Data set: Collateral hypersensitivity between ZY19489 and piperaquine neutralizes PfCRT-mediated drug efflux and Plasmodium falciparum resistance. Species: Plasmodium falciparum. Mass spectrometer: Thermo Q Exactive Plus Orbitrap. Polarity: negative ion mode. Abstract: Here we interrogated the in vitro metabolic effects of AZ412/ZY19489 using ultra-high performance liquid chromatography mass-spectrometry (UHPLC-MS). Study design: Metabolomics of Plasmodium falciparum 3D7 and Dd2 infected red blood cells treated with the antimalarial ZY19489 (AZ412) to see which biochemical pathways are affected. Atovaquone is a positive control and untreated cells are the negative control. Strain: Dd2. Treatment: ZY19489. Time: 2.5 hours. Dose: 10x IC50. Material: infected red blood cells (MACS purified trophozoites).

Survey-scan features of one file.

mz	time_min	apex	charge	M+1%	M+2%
87.044	0.09	1.1e5	-	-	-
121.030	0.43	5.0e5	-	-	-
300.127	0.74	1.0e5	-	-	-
187.010	0.81	2.7e5	1	13	14
202.026	0.82	1.3e5	1	15	-
283.029	0.85	1.9e5	1	10	14
141.014	0.87	9.0e4	-	-	-
141.034	0.88	6.7e4	-	-	-
127.001	0.89	6.1e5	-	-	-
209.004	0.90	3.4e5	1	5	-
141.005	0.90	1.3e5	-	-	-
365.032	0.90	9.1e4	-	-	-
140.999	0.90	7.2e4	-	-	-
141.014	0.91	1.6e5	-	-	-
141.028	0.92	1.0e5	-	-	-
291.008	0.95	4.7e5	-	-	-
141.028	1.05	2.0e5	-	-	-
141.005	1.05	1.8e5	-	-	-
447.035	1.10	8.7e4	-	-	-
306.981	1.15	1.0e5	-	-	-
619.020	1.16	1.3e5	1	15	-
169.048	1.16	5.8e5	1	7	-
797.043	1.16	4.9e5	1	24	-
582.981	1.16	3.4e5	1	17	15
664.984	1.16	3.3e5	-	-	-
404.004	1.16	2.6e5	-	-	-
455.014	1.16	2.5e5	1	11	-
537.017	1.16	2.2e5	1	12	-
388.985	1.16	1.3e5	-	-	-
764.028	1.16	1.2e5	-	-	-
470.988	1.16	1.2e5	-	-	-
415.058	1.16	1.1e5	-	-	-
701.024	1.16	1.1e5	-	-	-
357.156	1.16	8.8e4	-	-	-
716.997	1.16	7.9e4	-	-	-
373.011	1.18	3.9e5	1	12	-
404.998	1.18	1.5e5	-	-	-
552.991	1.18	1.2e5	-	-	-
487.001	1.18	9.3e4	-	-	-
634.994	1.18	9.3e4	-	-	-
155.033	1.18	6.7e4	-	-	-
762.961	1.18	6.7e4	-	-	-
224.023	1.19	6.6e5	1	20	-
238.994	1.19	5.9e5	1	8	9
500.977	1.19	2.9e5	-	-	-
418.974	1.19	2.8e5	1	12	13
746.987	1.19	2.7e5	1	20	15
486.007	1.19	2.1e5	1	13	-
127.997	1.19	2.0e5	-	-	-
336.971	1.19	1.9e5	-	-	-
251.051	1.19	1.7e5	-	-	-
333.055	1.19	1.5e5	-	-	-
497.061	1.19	7.1e4	-	-	-
665.987	1.19	6.8e4	-	-	-
102.056	1.20	2.9e5	-	-	-
255.108	1.20	1.5e5	-	-	-
173.104	1.21	3.1e5	-	-	-
184.059	1.21	2.9e5	-	-	-
236.065	1.21	1.9e5	-	-	-
266.062	1.21	1.3e5	-	-	-
348.066	1.21	1.2e5	-	-	-
250.166	1.21	1.0e5	-	-	-
430.068	1.21	9.8e4	-	-	-
154.062	1.22	3.2e5	-	-	-
263.097	1.22	1.7e5	-	-	-
337.111	1.22	8.4e4	-	-	-
141.020	1.23	1.5e5	-	-	-
217.003	1.24	1.2e5	-	-	-
156.028	1.25	2.2e5	-	-	-
295.052	1.25	1.5e5	-	-	-
268.041	1.25	8.1e4	-	-	-
377.056	1.25	7.7e4	-	-	-
213.049	1.26	4.2e5	1	6	-
186.038	1.26	3.9e5	-	-	-
309.068	1.26	2.1e5	-	-	-
170.043	1.26	1.5e5	-	-	-
391.071	1.26	9.0e4	-	-	-
104.035	1.27	3.0e5	-	-	-
200.054	1.27	1.0e5	-	-	-
483.101	1.27	9.9e4	-	-	-
88.040	1.27	8.6e4	-	-	-
113.036	1.27	7.9e4	-	-	-
272.086	1.27	7.7e4	-	-	-
417.072	1.27	7.2e4	-	-	-
401.098	1.28	3.2e5	1	11	-
391.127	1.28	1.3e5	-	-	-
305.079	1.28	1.2e5	-	-	-
364.116	1.28	1.1e5	-	-	-
313.113	1.28	8.8e4	-	-	-
254.088	1.28	7.4e4	-	-	-
487.146	1.28	6.9e4	-	-	-
284.099	1.29	3.9e5	1	9	-
311.110	1.29	2.4e5	1	9	-
335.069	1.29	1.8e5	1	12	-
225.062	1.29	1.7e5	-	-	-
268.104	1.29	1.1e5	-	-	-
405.143	1.30	4.3e5	1	11	-
118.051	1.30	3.8e5	-	-	-
298.114	1.30	3.5e5	1	10	-
321.080	1.30	2.2e5	-	-	-
579.175	1.30	1.0e5	-	-	-
310.115	1.30	1.0e5	-	-	-
369.145	1.30	7.8e4	-	-	-
378.132	1.30	7.1e4	-	-	-
383.161	1.31	4.6e5	1	16	5
130.051	1.31	2.6e5	1	7	-
757.253	1.31	1.1e5	1	31	-
89.024	1.33	5.5e5	1	5	-
113.024	1.33	3.7e5	1	6	-
359.120	1.33	1.4e5	-	-	-
241.093	1.33	8.4e4	-	-	-
101.024	1.34	3.6e5	-	-	-
119.035	1.34	3.4e5	-	-	-
143.035	1.34	3.0e5	1	9	-
237.064	1.34	1.5e5	-	-	-
513.146	1.34	1.4e5	-	-	-
149.045	1.34	8.8e4	-	-	-
237.085	1.35	3.2e5	-	-	-
131.035	1.35	1.2e5	-	-	-
735.272	1.36	2.6e5	1	27	15
237.086	1.37	2.9e5	-	-	-
237.083	1.37	1.0e5	-	-	-
238.089	1.38	2.9e5	-	-	-
713.289	1.40	3.3e5	1	29	13
238.091	1.40	3.1e5	-	-	-
221.067	1.42	2.8e5	-	-	-
658.257	1.43	2.9e5	1	24	-
616.210	1.43	9.4e4	-	-	-
378.111	1.45	6.5e5	1	9	5
603.224	1.45	1.2e5	1	16	-
400.093	1.45	8.3e4	-	-	-
114.056	1.46	6.1e5	1	6	-
561.177	1.46	1.9e5	1	17	-
422.144	1.46	1.1e5	-	-	-
425.146	1.47	3.1e5	1	14	-
281.031	1.47	3.1e5	-	-	-
320.075	1.47	3.0e5	-	-	-
464.097	1.48	9.7e4	-	-	-
506.144	1.49	1.1e5	1	45	-
228.064	1.50	3.2e5	-	-	-
222.015	1.50	2.5e5	-	-	-
324.083	1.50	1.5e5	-	-	-
405.081	1.51	6.7e4	-	-	-
308.208	1.58	6.4e5	-	-	-
248.187	1.58	1.9e5	1	15	-
340.198	1.62	1.5e5	-	-	-
195.087	1.64	3.1e5	1	6	-
223.082	1.65	2.5e5	1	10	-
156.991	1.65	1.6e5	-	-	-
309.211	1.65	9.8e4	-	-	-
252.145	1.65	7.3e4	-	-	-
280.140	1.66	9.2e4	-	-	-
296.135	1.67	7.2e4	-	-	-
198.075	1.68	3.1e5	1	8	-
299.138	1.68	1.2e5	-	-	-
184.059	1.68	1.0e5	-	-	-
255.133	1.68	7.6e4	-	-	-
127.001	1.70	1.3e5	-	-	-
223.020	1.71	7.5e4	-	-	-
211.001	1.76	1.1e5	-	-	-
128.072	1.78	1.0e5	-	-	-
168.067	1.93	1.9e5	1	8	-
230.047	2.07	1.6e5	-	-	-
300.127	2.28	1.1e5	1	11	-
132.012	2.37	1.3e5	-	-	-
387.118	2.55	1.4e5	1	14	-
198.075	2.57	9.7e4	-	-	-
283.164	2.59	1.5e5	1	13	-
212.090	2.60	2.7e5	1	11	-
288.077	2.60	7.4e4	-	-	-
198.075	2.79	1.0e5	-	-	-
226.075	2.79	8.6e4	-	-	-
150.042	2.79	8.4e4	-	-	-
212.090	2.81	2.8e5	1	8	-
283.164	2.81	1.9e5	1	13	-
288.077	2.81	7.1e4	-	-	-
262.070	2.93	1.2e5	1	12	-
217.034	3.10	8.4e4	-	-	-
189.052	3.19	1.1e5	-	-	-
155.002	3.23	8.0e4	-	-	-
239.033	3.33	7.6e4	-	-	-
217.003	3.38	4.1e5	1	7	-
202.987	3.39	1.1e5	-	-	-
228.049	3.51	1.3e5	-	-	-
160.935	3.55	6.3e5	-	-	-
116.929	3.55	6.0e5	-	-	-
244.014	3.55	8.6e4	-	-	-
373.209	3.56	2.1e5	1	16	-
159.939	3.56	1.9e5	-	-	-
204.942	3.56	9.2e4	-	-	-
161.936	3.57	7.4e4	-	-	-
331.046	3.58	1.2e5	-	-	-
146.028	3.58	9.7e4	-	-	-
183.971	3.61	1.4e5	-	-	-
201.981	3.61	8.7e4	-	-	-
293.099	3.62	4.7e5	1	11	-
245.971	3.62	2.6e5	1	7	-
200.093	3.62	1.1e5	-	-	-
346.011	3.62	7.3e4	-	-	-
102.056	3.63	5.6e5	-	-	-
